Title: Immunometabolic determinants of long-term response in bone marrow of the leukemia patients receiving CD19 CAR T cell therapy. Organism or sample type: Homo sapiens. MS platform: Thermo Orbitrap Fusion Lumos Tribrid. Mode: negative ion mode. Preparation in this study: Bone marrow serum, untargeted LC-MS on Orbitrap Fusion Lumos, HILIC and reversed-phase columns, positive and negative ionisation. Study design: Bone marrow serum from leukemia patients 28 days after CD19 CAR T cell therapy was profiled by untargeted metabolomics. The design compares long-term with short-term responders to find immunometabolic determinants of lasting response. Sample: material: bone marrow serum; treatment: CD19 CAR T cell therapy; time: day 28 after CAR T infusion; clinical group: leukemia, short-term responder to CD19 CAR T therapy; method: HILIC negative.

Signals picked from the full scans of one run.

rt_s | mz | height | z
69 | 307.192 | 1.3e5 | -
69 | 349.238 | 1.0e5 | -
69 | 480.341 | 7.3e4 | -
69 | 271.191 | 7.0e4 | -
70 | 431.317 | 6.5e5 | 1
70 | 154.099 | 2.9e5 | -
70 | 408.049 | 2.6e5 | -
70 | 329.176 | 2.4e5 | -
70 | 239.165 | 2.1e5 | -
70 | 329.234 | 2.0e5 | -
70 | 380.106 | 1.3e5 | -
70 | 115.921 | 9.0e5 | -
70 | 626.347 | 2.9e5 | 1
70 | 538.352 | 1.8e5 | -
70 | 385.239 | 1.4e5 | -
70 | 628.361 | 1.3e5 | -
70 | 257.176 | 1.1e5 | -
71 | 602.347 | 1.4e6 | 1
71 | 130.944 | 1.3e6 | -
71 | 508.341 | 1.2e6 | 1
71 | 604.362 | 7.5e5 | 1
71 | 124.122 | 6.2e5 | -
71 | 258.044 | 5.2e5 | -
71 | 528.310 | 3.3e5 | 1
71 | 217.042 | 2.3e5 | -
71 | 530.326 | 1.6e5 | -
71 | 464.315 | 1.6e5 | -
71 | 259.999 | 1.5e5 | -
71 | 131.944 | 1.4e5 | -
71 | 183.103 | 1.3e5 | -
71 | 287.223 | 1.2e5 | -
71 | 128.950 | 1.2e5 | -
71 | 192.981 | 1.1e5 | -
71 | 98.939 | 1.1e5 | -
71 | 284.223 | 1.0e5 | -
71 | 223.082 | 7.0e4 | -
71 | 506.325 | 9.3e5 | 1
71 | 504.310 | 8.9e5 | 1
71 | 242.176 | 7.2e5 | -
71 | 761.582 | 5.8e5 | 1
71 | 331.192 | 5.8e5 | 1
71 | 187.134 | 5.4e5 | -
71 | 759.566 | 4.4e5 | 1
71 | 245.984 | 4.3e5 | -
71 | 568.362 | 2.3e5 | -
71 | 600.332 | 1.9e5 | -
71 | 95.025 | 1.7e5 | -
71 | 509.289 | 1.7e5 | -
71 | 199.098 | 1.4e5 | -
71 | 221.082 | 1.3e5 | -
71 | 452.310 | 1.3e5 | -
71 | 161.046 | 1.2e5 | -
71 | 733.551 | 1.2e5 | -
71 | 114.020 | 1.1e5 | -
71 | 171.066 | 9.2e4 | -
71 | 169.087 | 8.7e4 | -
71 | 177.067 | 7.6e4 | -
71 | 253.135 | 7.4e4 | -
71 | 225.113 | 7.2e4 | -
71 | 102.932 | 7.0e4 | -
71 | 243.160 | 7.0e4 | -
72 | 421.224 | 5.7e5 | 1
72 | 298.015 | 3.9e5 | -
72 | 524.279 | 3.8e5 | -
72 | 471.729 | 3.7e5 | -
72 | 178.295 | 2.0e5 | -
72 | 478.294 | 1.9e5 | -
72 | 526.294 | 1.6e5 | -
72 | 90.028 | 1.5e5 | -
72 | 185.963 | 8.1e4 | -
72 | 94.995 | 7.2e4 | -
72 | 115.040 | 3.6e5 | -
72 | 248.080 | 1.7e5 | -
72 | 225.561 | 1.3e5 | -
72 | 117.056 | 1.2e5 | -
72 | 72.993 | 1.1e5 | -
72 | 121.044 | 1.1e5 | -
72 | 363.974 | 1.0e5 | -
72 | 136.991 | 1.0e5 | -
72 | 157.051 | 9.6e4 | -
72 | 131.035 | 9.3e4 | -
72 | 180.061 | 8.6e4 | -
73 | 266.018 | 1.4e6 | 2
73 | 82.954 | 6.2e5 | -
73 | 112.015 | 3.6e5 | -
73 | 84.951 | 2.5e5 | -
73 | 208.976 | 2.2e5 | -
73 | 139.007 | 2.0e5 | -
73 | 175.025 | 1.4e5 | -
73 | 116.933 | 9.3e4 | -
73 | 76.970 | 8.0e4 | -
74 | 269.249 | 4.2e5 | 1
74 | 288.009 | 2.3e5 | -
74 | 281.263 | 2.2e5 | -
74 | 415.322 | 1.9e5 | -
74 | 365.247 | 1.1e5 | -
74 | 169.123 | 1.1e5 | -
74 | 263.950 | 9.5e4 | -
74 | 443.211 | 9.3e4 | -
74 | 165.041 | 9.0e4 | -
74 | 313.120 | 6.4e5 | -
74 | 312.226 | 1.3e5 | -
74 | 379.216 | 1.2e5 | -
74 | 273.080 | 1.1e5 | -
74 | 341.270 | 9.9e4 | -
74 | 457.317 | 9.9e4 | -
74 | 377.236 | 9.2e4 | -
75 | 211.098 | 4.0e5 | -
75 | 235.121 | 3.3e5 | -
75 | 281.257 | 2.1e5 | -
75 | 311.296 | 1.9e5 | -
75 | 279.241 | 1.6e5 | -
75 | 299.149 | 1.2e5 | -
75 | 255.241 | 1.1e5 | -
75 | 287.003 | 1.0e5 | -
75 | 185.093 | 1.0e5 | -
75 | 263.940 | 9.5e4 | -
75 | 290.176 | 9.0e4 | -
75 | 377.200 | 6.8e5 | -
75 | 233.155 | 3.7e5 | -
75 | 292.192 | 1.2e5 | -
75 | 167.108 | 1.1e5 | -
75 | 225.150 | 9.4e4 | -
75 | 143.108 | 9.4e4 | -
75 | 129.019 | 9.2e4 | -
75 | 130.066 | 8.0e4 | -
76 | 285.271 | 2.2e5 | -
76 | 227.165 | 1.5e5 | -
76 | 375.185 | 1.4e5 | -
76 | 206.155 | 1.2e5 | -
76 | 571.474 | 1.1e5 | -
76 | 235.972 | 9.3e4 | -
76 | 144.049 | 9.1e4 | -
76 | 295.192 | 8.9e4 | -
76 | 481.427 | 8.7e4 | -
76 | 559.473 | 8.1e5 | 1
76 | 239.075 | 3.8e5 | -
76 | 479.411 | 2.0e5 | -
76 | 136.892 | 1.8e5 | -
76 | 561.488 | 1.7e5 | -
76 | 124.991 | 1.3e5 | -
76 | 533.458 | 1.2e5 | -
76 | 122.033 | 9.3e4 | -
76 | 257.212 | 8.4e4 | -
77 | 503.411 | 1.2e6 | 1
77 | 411.348 | 6.3e5 | 1
77 | 145.049 | 4.5e5 | -
77 | 531.442 | 3.6e5 | 1
77 | 505.426 | 2.7e5 | 1
77 | 179.071 | 2.5e5 | -
77 | 195.139 | 2.0e5 | -
77 | 191.046 | 1.5e5 | -
77 | 497.385 | 1.5e5 | -
77 | 223.134 | 1.2e5 | -
78 | 549.453 | 1.1e6 | 1
78 | 285.125 | 9.3e5 | -
78 | 477.395 | 7.8e5 | 1
78 | 529.427 | 6.2e5 | 1
78 | 93.009 | 4.9e5 | -
78 | 213.113 | 4.8e5 | -
78 | 409.333 | 3.0e5 | -
78 | 341.197 | 2.9e5 | -
78 | 453.395 | 2.9e5 | -
78 | 555.442 | 2.6e5 | 1
78 | 239.093 | 2.4e5 | -
78 | 280.125 | 2.2e5 | -
78 | 267.124 | 1.9e5 | -
78 | 313.175 | 1.1e5 | -
78 | 105.016 | 1.0e5 | -
78 | 269.140 | 1.0e5 | -
78 | 475.379 | 1.4e6 | 1
78 | 451.380 | 9.4e5 | 1
78 | 547.437 | 7.3e5 | 1
78 | 437.364 | 4.7e5 | 1
78 | 459.349 | 4.5e5 | 1
78 | 357.192 | 3.2e5 | -
78 | 395.317 | 3.1e5 | -
78 | 319.231 | 2.1e5 | -
78 | 463.380 | 2.0e5 | -
78 | 512.359 | 1.8e5 | -
78 | 589.484 | 1.3e5 | -
78 | 158.945 | 1.3e5 | -
78 | 114.990 | 9.9e4 | -
79 | 423.348 | 1.2e6 | 1
79 | 199.007 | 3.9e5 | -
79 | 115.076 | 1.9e5 | -
79 | 162.982 | 1.5e5 | -
79 | 219.078 | 1.2e5 | -
79 | 166.015 | 9.2e4 | -
79 | 195.045 | 9.1e4 | -
79 | 435.348 | 1.2e6 | 1
79 | 499.380 | 5.2e5 | 1
79 | 571.437 | 3.6e5 | 1
79 | 397.333 | 2.9e5 | -
79 | 481.390 | 1.9e5 | -
79 | 510.344 | 1.9e5 | -
79 | 178.994 | 1.8e5 | -
79 | 225.113 | 1.8e5 | -
80 | 431.317 | 1.4e6 | -
80 | 225.060 | 1.0e6 | -
